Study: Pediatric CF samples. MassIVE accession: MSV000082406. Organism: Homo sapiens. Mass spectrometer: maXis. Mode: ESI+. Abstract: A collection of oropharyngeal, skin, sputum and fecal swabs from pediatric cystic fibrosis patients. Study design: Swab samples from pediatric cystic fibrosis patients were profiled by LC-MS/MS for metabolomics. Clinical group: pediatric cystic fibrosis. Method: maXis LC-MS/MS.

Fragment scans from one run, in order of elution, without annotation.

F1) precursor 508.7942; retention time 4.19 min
145.046 = 100
133.083 = 51
177.108 = 41
89.055 = 15
221.135 = 15
233.101 = 15
277.123 = 11
283.170 = 9
134.088 = 8
199.124 = 8
189.069 = 7
194.077 = 6
146.090 = 5
146.052 = 5
99.041 = 4
265.162 = 4
87.036 = 4
155.096 = 4

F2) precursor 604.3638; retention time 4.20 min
133.082 = 100
177.110 = 69
221.133 = 23
283.169 = 23
89.056 = 22
377.143 = 19
359.160 = 16
378.152 = 11
379.154 = 11
544.275 = 11
134.085 = 11
131.067 = 10
87.041 = 9
265.165 = 9
482.229 = 9
483.235 = 8
175.091 = 8
601.847 = 8

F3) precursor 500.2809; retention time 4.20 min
145.045 = 100
133.083 = 95
177.107 = 26
89.054 = 23
124.079 = 15
283.175 = 15
265.157 = 10
146.048 = 10
383.179 = 9
481.149 = 9
403.098 = 9
221.127 = 9
443.133 = 8
178.117 = 8
239.145 = 8
379.155 = 8
99.040 = 8
102.065 = 8

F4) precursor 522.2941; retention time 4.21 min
145.045 = 100
133.081 = 71
177.109 = 57
89.055 = 20
102.063 = 19
124.076 = 15
221.133 = 12
283.171 = 11
155.094 = 11
99.039 = 7
134.086 = 6
199.125 = 6
164.100 = 6
146.050 = 6
131.066 = 5
146.090 = 5
265.161 = 4
243.150 = 4

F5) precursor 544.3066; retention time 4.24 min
145.046 = 100
133.082 = 81
177.108 = 57
337.102 = 54
102.063 = 22
221.135 = 19
89.054 = 16
124.076 = 15
283.172 = 14
233.098 = 11
155.096 = 9
80.050 = 8
146.048 = 8
146.091 = 7
277.127 = 7
233.078 = 7
265.162 = 6
189.073 = 6

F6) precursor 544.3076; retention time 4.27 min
337.101 = 100
145.046 = 38
133.082 = 28
177.109 = 25
89.056 = 17
338.108 = 12
102.063 = 11
233.076 = 10
283.175 = 7
221.133 = 6
378.147 = 6
146.088 = 6
124.077 = 6
391.168 = 4
542.335 = 3
262.123 = 3
365.128 = 3
327.197 = 3

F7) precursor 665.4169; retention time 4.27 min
133.083 = 100
177.108 = 65
221.135 = 46
337.099 = 35
377.143 = 27
89.055 = 24
351.209 = 24
175.093 = 20
265.157 = 17
349.195 = 17
283.174 = 15
131.066 = 15
659.377 = 14
178.113 = 13
656.900 = 12
309.187 = 12
379.159 = 12
232.129 = 11

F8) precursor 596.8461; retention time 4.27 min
145.046 = 100
133.081 = 72
177.108 = 53
221.135 = 26
233.099 = 23
546.275 = 17
89.055 = 16
277.126 = 16
189.073 = 13
546.779 = 13
175.092 = 9
199.122 = 8
146.051 = 8
155.096 = 8
144.074 = 7
265.163 = 7
283.172 = 6
321.153 = 6

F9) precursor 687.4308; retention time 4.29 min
133.081 = 100
177.108 = 74
221.135 = 40
377.144 = 24
379.164 = 23
89.055 = 21
681.891 = 20
188.097 = 20
371.104 = 16
679.421 = 14
681.389 = 14
168.111 = 13
178.115 = 13
199.124 = 13
441.264 = 13
155.096 = 12
232.127 = 12
265.167 = 12

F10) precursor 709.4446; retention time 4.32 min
365.134 = 100
366.136 = 26
377.145 = 24
133.082 = 15
177.110 = 12
709.444 = 10
379.152 = 9
89.054 = 7
221.132 = 6
337.106 = 6
700.934 = 6
210.115 = 6
287.182 = 5
367.212 = 5
399.138 = 5
707.813 = 5
399.100 = 5
239.151 = 5

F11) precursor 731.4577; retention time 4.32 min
133.083 = 100
177.110 = 61
221.135 = 33
89.056 = 28
175.091 = 27
283.173 = 22
265.162 = 21
723.946 = 18
731.457 = 18
722.940 = 18
255.108 = 17
210.111 = 16
397.229 = 16
166.087 = 14
309.187 = 14
131.063 = 13
353.218 = 13
266.164 = 13

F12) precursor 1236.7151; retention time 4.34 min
1236.721 = 100
423.359 = 27
337.103 = 27
133.081 = 20
309.189 = 17
1220.701 = 15
145.048 = 13
177.112 = 12
221.141 = 12
231.164 = 11
373.188 = 11
178.110 = 10
189.079 = 10
277.110 = 10
1219.681 = 10
164.054 = 9
1220.504 = 9
427.139 = 9

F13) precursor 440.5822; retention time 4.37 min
145.045 = 100
133.081 = 60
233.073 = 41
177.108 = 33
283.175 = 21
221.136 = 20
89.055 = 19
174.068 = 16
101.018 = 16
268.105 = 12
224.078 = 10
102.063 = 10
246.090 = 10
233.105 = 10
438.255 = 10
144.071 = 10
146.051 = 9
437.237 = 8

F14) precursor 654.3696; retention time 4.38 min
337.102 = 100
338.105 = 36
145.047 = 17
133.081 = 13
177.109 = 11
233.099 = 6
339.105 = 4
89.054 = 4
221.132 = 3
652.365 = 3

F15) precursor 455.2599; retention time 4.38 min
145.046 = 100
133.082 = 57
177.111 = 25
89.054 = 20
102.063 = 16
99.039 = 16
221.135 = 14
437.306 = 11
134.084 = 11
233.103 = 10
268.100 = 8
152.056 = 8
218.095 = 7
189.072 = 7
80.049 = 7
277.090 = 7
146.051 = 7
265.157 = 7

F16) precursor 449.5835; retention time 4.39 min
133.081 = 100
145.045 = 90
177.107 = 25
89.053 = 20
246.099 = 17
447.240 = 17
283.166 = 14
134.085 = 13
233.095 = 13
166.080 = 13
261.117 = 12
146.045 = 12
431.035 = 12
131.066 = 11
221.138 = 11
257.143 = 11
301.151 = 11
196.077 = 11

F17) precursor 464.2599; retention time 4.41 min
145.047 = 100
133.082 = 47
177.108 = 42
89.053 = 28
101.019 = 13
134.085 = 13
393.284 = 12
233.102 = 12
166.085 = 12
339.100 = 12
110.068 = 11
282.132 = 10
187.112 = 10
221.139 = 10
107.044 = 10
267.178 = 10
319.163 = 10
155.098 = 9

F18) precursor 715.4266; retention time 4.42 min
145.046 = 100
133.082 = 73
177.109 = 66
233.098 = 32
221.134 = 28
277.124 = 27
89.054 = 27
715.428 = 26
188.102 = 16
199.122 = 14
265.168 = 13
232.128 = 12
189.076 = 11
175.091 = 10
210.113 = 9
321.152 = 9
117.085 = 9
144.072 = 9

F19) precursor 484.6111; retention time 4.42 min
145.046 = 100
177.108 = 64
133.081 = 60
89.054 = 21
221.135 = 17
102.062 = 14
146.089 = 12
290.122 = 12
277.126 = 12
174.070 = 10
283.174 = 10
146.048 = 10
189.072 = 10
246.092 = 9
124.076 = 9
99.039 = 8
144.072 = 7
196.082 = 7

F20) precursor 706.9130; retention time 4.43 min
365.135 = 100
133.081 = 40
177.109 = 40
145.045 = 30
366.137 = 27
221.137 = 18
277.123 = 9
367.137 = 9
391.182 = 8
175.091 = 7
327.197 = 7
146.050 = 6
233.097 = 6
283.171 = 6
89.054 = 5
227.120 = 5
441.272 = 5
591.314 = 5

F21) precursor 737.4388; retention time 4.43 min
145.045 = 100
133.082 = 84
737.441 = 69
177.109 = 68
221.135 = 40
233.100 = 37
277.127 = 23
283.174 = 23
189.073 = 22
309.189 = 17
719.921 = 17
166.085 = 17
89.054 = 17
146.050 = 16
321.152 = 14
238.109 = 14
371.223 = 12
729.441 = 12

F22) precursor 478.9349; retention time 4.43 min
145.044 = 100
177.110 = 40
133.082 = 25
89.056 = 25
194.076 = 23
99.040 = 19
102.063 = 18
124.076 = 16
477.341 = 16
477.244 = 13
324.146 = 11
337.100 = 11
239.150 = 9
445.230 = 9
283.169 = 9
152.054 = 9
191.074 = 8
384.161 = 8

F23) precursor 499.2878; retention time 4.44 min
145.045 = 100
133.082 = 98
177.108 = 78
89.055 = 30
144.074 = 22
233.098 = 21
283.174 = 19
246.090 = 18
166.087 = 18
221.138 = 18
189.073 = 17
184.069 = 16
190.117 = 16
239.146 = 14
210.114 = 14
232.122 = 13
268.106 = 12
277.120 = 12

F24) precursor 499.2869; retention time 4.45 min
145.046 = 100
177.108 = 76
133.083 = 59
89.053 = 35
221.136 = 33
233.097 = 30
283.171 = 27
124.077 = 26
99.039 = 25
144.075 = 18
188.100 = 16
162.111 = 15
175.093 = 14
277.120 = 14
254.138 = 13
102.063 = 12
393.208 = 11
265.161 = 10

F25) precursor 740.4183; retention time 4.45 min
145.045 = 100
133.083 = 90
177.109 = 48
221.138 = 46
740.419 = 43
277.131 = 31
737.940 = 29
189.072 = 28
737.435 = 26
89.055 = 24
233.099 = 24
738.441 = 20
166.085 = 19
155.095 = 15
188.099 = 15
722.397 = 14
199.124 = 11
222.140 = 11

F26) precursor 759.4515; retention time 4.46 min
759.452 = 100
145.047 = 80
133.083 = 38
277.123 = 33
221.138 = 28
177.109 = 27
445.227 = 24
233.099 = 22
219.116 = 16
117.089 = 16
309.189 = 15
188.097 = 14
265.156 = 13
254.144 = 13
353.209 = 12
146.049 = 12
529.307 = 12
195.076 = 10

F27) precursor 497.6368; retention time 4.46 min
145.046 = 100
133.082 = 78
162.110 = 56
177.107 = 43
221.138 = 39
89.054 = 37
349.182 = 20
495.299 = 19
233.076 = 19
337.105 = 19
251.126 = 18
124.077 = 18
181.119 = 17
163.109 = 16
285.064 = 16
261.116 = 15
239.145 = 15
101.020 = 14

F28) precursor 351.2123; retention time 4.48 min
351.212 = 100
349.169 = 15
149.056 = 14
243.109 = 10
174.063 = 9
197.005 = 9
145.097 = 9
123.074 = 8
95.044 = 8
84.080 = 8
333.207 = 8
267.046 = 7
326.109 = 7
215.118 = 7
205.083 = 7
249.082 = 7
253.194 = 7
262.222 = 6

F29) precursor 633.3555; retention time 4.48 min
145.046 = 100
365.132 = 48
337.099 = 41
117.086 = 37
277.131 = 36
177.107 = 32
233.099 = 25
319.145 = 25
216.092 = 23
338.106 = 21
146.049 = 21
265.160 = 19
168.103 = 17
321.151 = 17
557.220 = 16
366.146 = 15
226.073 = 13
389.187 = 12

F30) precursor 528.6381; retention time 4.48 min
145.046 = 100
133.083 = 66
177.109 = 50
89.056 = 37
283.173 = 25
221.135 = 19
178.112 = 12
153.090 = 11
327.198 = 11
319.148 = 11
277.132 = 10
166.089 = 10
183.098 = 10
155.098 = 10
363.156 = 9
378.178 = 9
175.095 = 9
215.085 = 9

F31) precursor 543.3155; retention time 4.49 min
337.103 = 100
145.044 = 28
177.110 = 22
233.075 = 17
221.135 = 16
335.182 = 14
133.083 = 14
233.096 = 12
338.103 = 8
155.093 = 7
327.193 = 7
333.204 = 6
279.099 = 5
254.141 = 5
319.144 = 5
541.255 = 5
315.086 = 5
415.157 = 5

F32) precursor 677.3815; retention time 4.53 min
365.133 = 100
337.103 = 44
366.136 = 17
338.107 = 6
181.046 = 6
145.046 = 5
343.103 = 4
163.072 = 4

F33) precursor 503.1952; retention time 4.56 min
422.165 = 100
503.195 = 56
422.670 = 39
272.064 = 19
423.170 = 15
399.169 = 14
263.054 = 8
431.180 = 7
145.048 = 5
133.081 = 5
429.264 = 5
200.046 = 5
264.068 = 4
255.203 = 4
483.248 = 4
127.036 = 4
423.078 = 4
350.148 = 4

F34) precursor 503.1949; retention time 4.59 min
422.170 = 100
422.672 = 76
503.191 = 68
285.063 = 17
489.192 = 15
145.045 = 14
117.065 = 14
87.031 = 13
263.066 = 13
307.160 = 12
341.137 = 12
227.126 = 12
348.118 = 12
337.101 = 12
364.187 = 12
272.061 = 12
127.036 = 11
341.088 = 11

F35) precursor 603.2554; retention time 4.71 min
365.132 = 100
366.138 = 18
261.108 = 11
123.112 = 4
601.356 = 3
207.138 = 3
429.271 = 3
337.101 = 3

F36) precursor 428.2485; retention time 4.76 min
428.248 = 100
215.025 = 36
105.029 = 31
119.083 = 26
177.126 = 24
199.144 = 23
249.094 = 22
183.113 = 20
133.102 = 19
178.059 = 18
257.100 = 16
201.125 = 16
399.105 = 16
110.984 = 15
127.107 = 15
141.017 = 15
415.010 = 15
178.995 = 15

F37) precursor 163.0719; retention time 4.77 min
105.029 = 100
77.035 = 14
106.033 = 10
91.051 = 4
96.049 = 4

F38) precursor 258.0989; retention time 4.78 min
105.029 = 100
163.072 = 34
215.020 = 25
106.033 = 16
197.009 = 10
160.987 = 6
164.075 = 5
178.998 = 4

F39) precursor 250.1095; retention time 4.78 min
199.041 = 100
239.075 = 63
182.046 = 56
105.030 = 51
221.061 = 34
201.039 = 18
241.071 = 14
181.033 = 13
183.047 = 12
240.075 = 12
200.044 = 10
222.065 = 10
135.045 = 9
99.023 = 9
165.018 = 9
134.040 = 8
163.070 = 8
204.054 = 8

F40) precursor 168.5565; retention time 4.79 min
105.029 = 100
151.024 = 19
133.015 = 17
115.006 = 13
112.987 = 11
125.081 = 9
124.084 = 8
105.062 = 7
119.000 = 7
167.014 = 5

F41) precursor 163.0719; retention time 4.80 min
105.030 = 100
77.033 = 18
106.034 = 14
78.037 = 4
107.032 = 3

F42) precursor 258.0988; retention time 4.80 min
105.029 = 100
163.072 = 28
215.020 = 12
164.076 = 9
106.032 = 9
197.010 = 7

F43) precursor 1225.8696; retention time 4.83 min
373.271 = 100
817.580 = 52
355.261 = 29
391.282 = 25
818.582 = 24
374.274 = 23
799.574 = 17
800.573 = 11
819.590 = 10
392.285 = 7
356.263 = 6
781.564 = 6
815.564 = 5
801.572 = 4
375.279 = 3

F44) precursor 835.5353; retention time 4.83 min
429.260 = 100
427.245 = 67
355.260 = 61
373.271 = 44
431.274 = 30
424.303 = 30
371.256 = 26
430.263 = 22
428.246 = 19
356.265 = 19
426.320 = 14
353.244 = 13
389.267 = 11
449.286 = 11
425.303 = 10
374.273 = 10
391.278 = 9
372.266 = 5

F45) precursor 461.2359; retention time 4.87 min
258.098 = 100
342.173 = 24
399.107 = 23
417.119 = 20
197.079 = 11
261.106 = 11
342.677 = 11
333.167 = 7
324.162 = 7
418.118 = 7
313.095 = 7
295.084 = 7
259.098 = 6
206.085 = 5
324.664 = 5
163.071 = 4
333.672 = 4
213.158 = 4

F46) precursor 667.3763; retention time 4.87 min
261.107 = 100
163.072 = 13
262.110 = 12
239.124 = 8
342.172 = 6
429.259 = 5
258.099 = 5

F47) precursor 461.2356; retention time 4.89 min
258.099 = 100
261.106 = 20
417.116 = 18
399.107 = 14
418.125 = 8
342.675 = 8
341.170 = 7
332.159 = 7
295.079 = 6
277.070 = 6
105.029 = 6
197.079 = 6
259.097 = 5
350.667 = 4
341.663 = 4
342.178 = 4
461.237 = 4
221.112 = 4

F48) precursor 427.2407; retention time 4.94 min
427.240 = 100
215.018 = 9
211.093 = 6
105.030 = 6
387.202 = 5
217.146 = 4
267.116 = 4
229.076 = 4
253.105 = 4
163.108 = 4
263.072 = 4
351.181 = 3
121.094 = 3
185.129 = 3
235.095 = 3
323.229 = 3
353.245 = 3
119.082 = 3

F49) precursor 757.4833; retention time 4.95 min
353.227 = 100
354.233 = 18
427.232 = 10
371.223 = 5
351.218 = 5
428.232 = 4
355.241 = 4

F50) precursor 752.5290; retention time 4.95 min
295.226 = 100
213.145 = 95
195.133 = 80
173.113 = 77
277.215 = 74
353.227 = 69
155.104 = 40
387.253 = 34
427.231 = 23
351.224 = 23
161.129 = 17
425.246 = 16
167.102 = 15
296.229 = 15
323.236 = 15
174.114 = 14
137.097 = 14
149.131 = 14

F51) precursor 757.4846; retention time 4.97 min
353.229 = 100
427.225 = 53
354.231 = 25
425.254 = 18
428.227 = 13
445.231 = 11
443.210 = 6
81.030 = 6
371.225 = 6
353.380 = 5
369.188 = 5
375.166 = 5
205.083 = 5
167.096 = 4
337.103 = 4
479.245 = 4
535.126 = 4
131.080 = 4

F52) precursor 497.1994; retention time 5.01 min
261.110 = 100
437.174 = 42
497.205 = 25
377.152 = 24
317.133 = 20
259.091 = 17
378.166 = 13
175.111 = 11
262.112 = 9
117.066 = 8
438.191 = 7
495.292 = 7
231.093 = 7
257.119 = 7
399.115 = 7
464.284 = 7
197.092 = 6
231.114 = 6

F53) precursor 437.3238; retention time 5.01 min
435.161 = 100
435.262 = 10
235.135 = 8
317.132 = 7
365.278 = 6
133.095 = 5
213.161 = 5
239.169 = 5
377.148 = 5
145.098 = 4
378.158 = 4
197.128 = 4
121.059 = 4
149.128 = 4
251.175 = 4
171.114 = 3
347.108 = 3
347.266 = 3

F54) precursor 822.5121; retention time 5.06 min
385.236 = 100
403.244 = 76
420.273 = 54
425.230 = 37
386.241 = 28
404.250 = 27
367.224 = 24
421.270 = 14
405.252 = 12
368.231 = 11
349.213 = 9
339.233 = 8
422.222 = 8
422.283 = 7
387.241 = 6
423.237 = 6
131.080 = 5
419.137 = 5

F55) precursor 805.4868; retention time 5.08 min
385.236 = 100
367.223 = 44
368.226 = 30
386.236 = 28
403.247 = 22
340.230 = 20
339.229 = 14
404.257 = 13
349.203 = 12
365.169 = 10
382.019 = 9
337.097 = 9
205.158 = 9
169.090 = 8
735.079 = 8
381.885 = 8
343.192 = 7
577.355 = 7

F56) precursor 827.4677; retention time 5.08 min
425.227 = 100
426.229 = 42
385.239 = 35
373.269 = 27
427.243 = 22
403.249 = 17
443.233 = 15
349.214 = 13
375.189 = 13
423.234 = 13
404.241 = 12
221.114 = 12
422.168 = 11
357.244 = 11
825.378 = 11
422.286 = 11
295.180 = 10
255.121 = 10

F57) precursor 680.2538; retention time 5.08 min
365.133 = 100
337.102 = 47
366.138 = 23
338.103 = 12
367.142 = 5

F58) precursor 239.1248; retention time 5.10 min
105.028 = 100
77.032 = 16
187.031 = 14
205.112 = 10
143.071 = 9
119.084 = 9
203.052 = 8
225.897 = 8
107.039 = 8
189.039 = 8
129.061 = 8
159.114 = 8
155.080 = 7
157.014 = 7
218.809 = 7
150.035 = 7
182.075 = 7
131.078 = 6

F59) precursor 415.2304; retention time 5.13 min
411.240 = 100
393.228 = 73
353.247 = 49
227.125 = 39
394.222 = 34
197.127 = 23
233.071 = 22
95.082 = 21
375.219 = 21
107.079 = 21
147.073 = 21
131.081 = 19
125.092 = 18
335.231 = 17
371.261 = 17
409.222 = 17
275.134 = 15
149.056 = 15

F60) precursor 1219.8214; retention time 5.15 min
407.277 = 100
813.550 = 26
408.281 = 25
814.553 = 14
389.267 = 14
815.558 = 4
409.283 = 4
353.246 = 3
390.270 = 3

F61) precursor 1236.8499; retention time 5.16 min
407.277 = 100
424.304 = 93
830.577 = 46
835.534 = 41
629.387 = 35
629.888 = 27
408.281 = 26
813.548 = 25
429.261 = 24
425.307 = 23
422.286 = 20
831.579 = 20
814.555 = 14
630.390 = 12
833.517 = 11
836.536 = 8
389.267 = 7
423.292 = 6

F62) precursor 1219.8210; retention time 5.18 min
407.277 = 100
408.280 = 28
389.265 = 12
813.549 = 12
811.534 = 10
405.261 = 9
812.535 = 6
814.549 = 6
409.282 = 5
406.264 = 3
353.246 = 3

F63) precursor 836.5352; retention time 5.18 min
429.258 = 100
427.243 = 55
428.246 = 34
430.262 = 29
447.268 = 6
431.265 = 5
415.231 = 4

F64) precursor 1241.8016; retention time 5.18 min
833.511 = 100
834.518 = 87
429.257 = 82
427.243 = 74
835.529 = 71
832.497 = 36
428.246 = 33
831.498 = 33
836.528 = 21
407.274 = 18
430.266 = 18
422.287 = 15
405.258 = 13
626.363 = 12
837.523 = 12
408.274 = 10
629.887 = 8
627.874 = 8

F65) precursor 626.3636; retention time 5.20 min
442.246 = 100
626.366 = 83
442.749 = 74
424.234 = 73
433.240 = 53
424.736 = 36
433.742 = 28
425.237 = 28
443.250 = 26
434.245 = 22
427.247 = 16
434.748 = 15
425.743 = 12
416.243 = 10
387.253 = 9
435.252 = 8
369.241 = 8
443.741 = 7

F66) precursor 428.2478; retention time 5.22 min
428.247 = 100
354.249 = 10
147.113 = 6
296.214 = 5
149.057 = 5
251.172 = 5
183.112 = 5
199.142 = 5
233.079 = 5
229.069 = 4
247.078 = 4
213.160 = 4
291.154 = 4
214.165 = 4
121.067 = 4
182.105 = 4
308.238 = 4
160.990 = 4

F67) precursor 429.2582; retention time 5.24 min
427.244 = 100
429.259 = 49
233.077 = 15
125.094 = 5
238.040 = 5
149.055 = 5
215.026 = 5
202.172 = 5
107.082 = 5
185.133 = 4
237.157 = 4
257.152 = 4
111.076 = 4
273.188 = 4
323.176 = 4
376.656 = 4
132.045 = 4
147.076 = 4

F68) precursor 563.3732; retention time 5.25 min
563.374 = 100
337.104 = 12
561.327 = 6
249.141 = 6
251.131 = 5
183.094 = 4
261.109 = 4
350.167 = 3
351.177 = 3
137.090 = 3
291.161 = 3
173.127 = 3
353.216 = 3
227.117 = 3
109.061 = 3
247.138 = 3
543.334 = 3
145.091 = 3

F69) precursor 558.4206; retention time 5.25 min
365.135 = 100
337.102 = 35
233.073 = 24
366.132 = 23
121.100 = 16
323.188 = 15
149.090 = 15
211.169 = 14
163.071 = 12
427.224 = 12
193.121 = 11
217.135 = 11
465.251 = 11
443.205 = 11
147.113 = 11
197.076 = 11
410.228 = 10
256.233 = 10

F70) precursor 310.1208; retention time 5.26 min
116.012 = 100
166.952 = 51
118.027 = 18
105.030 = 17
100.016 = 14
138.026 = 13
205.121 = 11
119.084 = 10
102.981 = 9
215.028 = 9
178.084 = 8
100.989 = 8
184.961 = 8
169.094 = 7
282.167 = 7
95.080 = 7
84.039 = 7
180.136 = 7

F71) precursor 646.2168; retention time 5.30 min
149.055 = 100
332.100 = 81
337.099 = 75
177.025 = 17
365.134 = 15
140.008 = 12
219.144 = 9
286.120 = 9
315.116 = 9
339.089 = 9
305.124 = 8
343.233 = 8
609.276 = 8
134.116 = 8
163.071 = 8
590.329 = 7
338.105 = 7
349.159 = 7

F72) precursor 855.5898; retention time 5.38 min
855.591 = 100
284.194 = 35
397.271 = 34
498.325 = 20
298.215 = 15
612.417 = 15
381.241 = 12
593.398 = 12
724.498 = 12
245.186 = 12
566.385 = 11
173.138 = 11
215.158 = 11
459.321 = 10
297.172 = 10
337.105 = 10
494.319 = 10
369.289 = 10

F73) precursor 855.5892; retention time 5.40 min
855.591 = 100
284.194 = 37
611.409 = 32
328.221 = 25
480.320 = 23
298.212 = 23
612.403 = 18
398.277 = 17
459.319 = 14
215.136 = 13
724.483 = 13
370.286 = 11
337.104 = 11
411.287 = 11
583.404 = 11
285.198 = 11
233.072 = 10
399.247 = 10

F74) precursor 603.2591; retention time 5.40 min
365.134 = 100
261.105 = 23
366.138 = 16
301.152 = 16
337.101 = 12
299.139 = 7
141.091 = 5
302.145 = 4
367.125 = 4
463.192 = 4
583.253 = 4
189.110 = 4
105.026 = 4
130.079 = 4
387.212 = 4
571.379 = 3
383.205 = 3
217.165 = 3
